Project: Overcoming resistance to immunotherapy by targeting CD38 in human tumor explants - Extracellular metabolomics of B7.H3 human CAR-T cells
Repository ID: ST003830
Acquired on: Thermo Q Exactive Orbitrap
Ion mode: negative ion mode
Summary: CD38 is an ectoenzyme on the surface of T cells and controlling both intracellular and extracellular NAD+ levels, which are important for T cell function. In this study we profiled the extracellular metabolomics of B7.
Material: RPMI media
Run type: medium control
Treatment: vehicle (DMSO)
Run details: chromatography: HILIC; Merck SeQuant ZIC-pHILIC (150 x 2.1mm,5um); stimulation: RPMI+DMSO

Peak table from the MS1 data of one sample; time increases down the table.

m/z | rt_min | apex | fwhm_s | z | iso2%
385.172 | 14.03 | 4.3e5 | 31 | - | -
211.060 | 14.03 | 4.3e5 | 37 | - | -
209.081 | 14.03 | 4.2e5 | 18 | - | -
445.193 | 14.03 | 2.9e5 | 28 | - | -
173.097 | 14.05 | 1.7e6 | 14 | - | -
173.094 | 14.05 | 1.2e6 | 14 | - | -
114.056 | 14.05 | 1.0e6 | 53 | - | -
717.424 | 14.05 | 8.8e5 | 26 | - | -
173.116 | 14.05 | 5.5e5 | 15 | - | -
173.164 | 14.05 | 3.6e5 | 21 | - | -
173.078 | 14.05 | 3.3e5 | 15 | - | -
369.186 | 14.05 | 3.1e5 | 29 | - | -
705.449 | 14.05 | 2.9e5 | 15 | - | -
357.224 | 14.05 | 2.8e5 | 16 | - | -
531.335 | 14.07 | 3.2e5 | 22 | - | -
183.112 | 14.09 | 2.8e6 | 20 | - | -
89.024 | 14.09 | 2.6e6 | 18 | - | -
213.084 | 14.09 | 5.7e5 | 28 | - | -
138.093 | 14.09 | 5.4e5 | 17 | - | -
131.086 | 14.09 | 4.2e5 | 18 | - | -
133.087 | 14.09 | 2.7e5 | 22 | - | -
131.046 | 14.11 | 5.6e5 | 8 | - | -
175.024 | 14.11 | 5.2e5 | 7 | - | -
557.305 | 14.11 | 5.0e5 | 22 | 1 | -
196.089 | 14.11 | 3.0e5 | 31 | - | -
173.045 | 14.13 | 3.3e5 | 12 | - | -
271.081 | 14.13 | 3.3e5 | 33 | - | -
131.078 | 14.13 | 2.8e5 | 12 | - | -
718.427 | 14.15 | 2.9e5 | 25 | - | -
154.062 | 14.17 | 9.1e5 | 33 | - | -
340.125 | 14.17 | 7.5e5 | 8 | - | -
565.293 | 14.25 | 6.4e5 | 16 | 1 | -
94.993 | 14.25 | 3.4e5 | 14 | - | -
164.056 | 14.26 | 4.2e5 | 42 | - | -
391.180 | 14.30 | 4.8e5 | 14 | - | -
173.957 | 14.32 | 1.1e6 | 44 | 1 | -
96.977 | 14.32 | 7.4e5 | 201 | - | -
174.954 | 14.32 | 6.4e5 | 70 | - | -
155.947 | 14.32 | 3.0e5 | 46 | - | -
235.078 | 14.34 | 5.3e5 | 20 | 1 | -
293.063 | 14.34 | 2.9e5 | 16 | - | -
235.953 | 14.38 | 2.7e5 | 18 | - | -
95.980 | 14.42 | 1.1e6 | 118 | - | -
313.931 | 14.42 | 2.9e5 | 16 | - | -
232.976 | 14.46 | 3.8e5 | 14 | - | -
232.924 | 14.48 | 1.8e6 | 184 | - | -
187.120 | 14.48 | 1.2e6 | 19 | 1 | -
208.934 | 14.50 | 1.0e6 | 168 | - | -
286.912 | 14.50 | 4.7e5 | 169 | - | -
210.931 | 14.50 | 4.7e5 | 161 | - | -
105.019 | 14.52 | 3.2e5 | 27 | - | -
347.026 | 14.56 | 1.3e6 | 15 | 1 | 3
272.992 | 14.56 | 3.7e5 | 18 | - | -
292.891 | 14.58 | 5.1e5 | 149 | - | -
94.993 | 14.69 | 3.8e5 | 26 | - | -
270.888 | 14.71 | 3.2e5 | 33 | - | -
116.928 | 14.75 | 2.1e6 | 28 | - | -
273.883 | 14.75 | 1.3e6 | 35 | 1 | -
350.860 | 14.75 | 1.2e6 | 42 | - | -
435.045 | 14.75 | 8.6e5 | 13 | 1 | -
192.911 | 14.77 | 9.3e5 | 36 | - | -
196.903 | 14.77 | 7.7e5 | 32 | - | -
274.880 | 14.77 | 5.5e5 | 34 | - | -
351.860 | 14.83 | 3.1e5 | 48 | - | -
130.087 | 14.85 | 1.1e6 | 27 | - | -
94.993 | 14.85 | 4.1e5 | 20 | - | -
149.009 | 14.87 | 8.4e5 | 12 | - | -
258.921 | 15.03 | 7.6e5 | 179 | - | -
112.937 | 15.05 | 1.2e6 | 12 | - | -
184.000 | 15.34 | 6.1e5 | 14 | - | -
198.954 | 15.40 | 9.8e5 | 301 | - | -
113.024 | 15.40 | 8.0e5 | 46 | - | -
242.961 | 15.40 | 3.4e5 | 299 | - | -
238.891 | 15.42 | 1.5e6 | 19 | - | -
130.087 | 15.42 | 9.9e5 | 12 | - | -
310.902 | 15.42 | 5.3e5 | 150 | - | -
260.873 | 15.42 | 2.7e5 | 21 | - | -
336.898 | 15.44 | 6.3e5 | 131 | 1 | -
406.902 | 15.50 | 1.1e6 | 130 | - | -
396.865 | 15.54 | 2.7e5 | 106 | - | -
484.879 | 15.68 | 5.1e5 | 115 | - | -
276.931 | 15.68 | 4.6e5 | 179 | - | -
170.997 | 15.68 | 4.2e5 | 167 | - | -
298.913 | 15.68 | 3.6e5 | 170 | - | -
474.842 | 15.70 | 3.0e5 | 105 | - | -
135.945 | 15.71 | 4.3e5 | 106 | - | -
135.030 | 15.73 | 1.3e6 | 5 | - | -
96.970 | 15.73 | 1.3e6 | 56 | - | -
105.019 | 15.73 | 3.5e5 | 66 | - | -
174.947 | 15.73 | 3.0e5 | 87 | - | -
252.924 | 15.73 | 2.8e5 | 80 | - | -
130.087 | 15.81 | 8.7e5 | 7 | - | -
328.925 | 15.87 | 4.9e5 | 167 | - | -
94.993 | 15.89 | 4.3e5 | 50 | - | -
130.087 | 16.03 | 9.3e5 | 38 | - | -
467.141 | 16.05 | 3.0e5 | 152 | - | -
113.024 | 16.13 | 7.5e5 | 56 | - | -
411.090 | 16.13 | 3.0e5 | 154 | - | -
94.993 | 16.35 | 5.3e5 | 37 | - | -
95.980 | 16.37 | 8.9e5 | 7 | - | -
